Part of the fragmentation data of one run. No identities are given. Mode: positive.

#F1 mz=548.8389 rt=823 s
- 5-25%: 298.2094	530.4709	370.2377	280.2272	300.2463	293.2776	318.2693
- above 25% of base peak: 294.2682	295.2274	292.2416

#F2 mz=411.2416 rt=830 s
- above 25% of base peak: 391.2543	353.2509	269.1081	393.2542	285.1593	267.1010	392.1891	251.0540	249.1144	354.2788

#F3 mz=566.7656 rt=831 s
- 5-25%: 342.2668	388.7483	417.1252	533.3909	327.1338
- above 25% of base peak: 387.1948	341.2838	551.3812	388.2270	387.7263

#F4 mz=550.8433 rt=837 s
- below 5%: 533.4398
- 5-25%: 295.2509	300.2622	282.3219	532.4687
- above 25% of base peak: 294.2595

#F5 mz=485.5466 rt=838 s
- above 25% of base peak: 470.1886	467.5340	246.1468	271.2508	227.1348	391.0961	476.8347	226.0207	466.3137	255.0371

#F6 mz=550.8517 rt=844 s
- below 5%: 301.2404	283.2424
- 5-25%: 300.2281	295.3087	532.4802	533.4610	297.2519	282.2725
- above 25% of base peak: 294.2538	296.2559

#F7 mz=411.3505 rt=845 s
- 5-25%: 251.1426	231.0841	323.1414
- above 25% of base peak: 287.1284	285.1414	269.0941	393.2931	341.2023	353.2231	267.1414

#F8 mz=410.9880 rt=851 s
- 5-25%: 286.0690	391.2633	267.1552	229.0987	284.0816	393.2089
- above 25% of base peak: 285.1342	339.1609	189.0412	283.1736

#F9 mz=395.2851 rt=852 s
- 5-25%: 307.2928	376.2798
- above 25% of base peak: 377.2921	269.1375	311.1905	268.1072	375.2864	293.1436	267.1371	251.1534

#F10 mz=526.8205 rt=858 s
- 5-25%: 300.2698	271.2406	282.2507	301.2271	508.5274
- above 25% of base peak: 270.2800

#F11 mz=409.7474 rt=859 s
- 5-25%: 392.1752	189.0440	284.0820	187.0045	229.0361
- above 25% of base peak: 391.2413	285.1139	283.0969	286.1652	393.1847

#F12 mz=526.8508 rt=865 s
- below 5%: 509.4473	301.2367
- 5-25%: 271.2833	300.2223	282.2632	508.4946
- above 25% of base peak: 270.2579

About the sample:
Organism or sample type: Fungi
Acquired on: amaZon X
Preparation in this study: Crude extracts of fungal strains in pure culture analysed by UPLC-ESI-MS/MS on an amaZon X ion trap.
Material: crude extract of pure fungal culture
Setting: root endosphere isolate
Method: UPLC-ESI-MS/MS, amaZon X
Study: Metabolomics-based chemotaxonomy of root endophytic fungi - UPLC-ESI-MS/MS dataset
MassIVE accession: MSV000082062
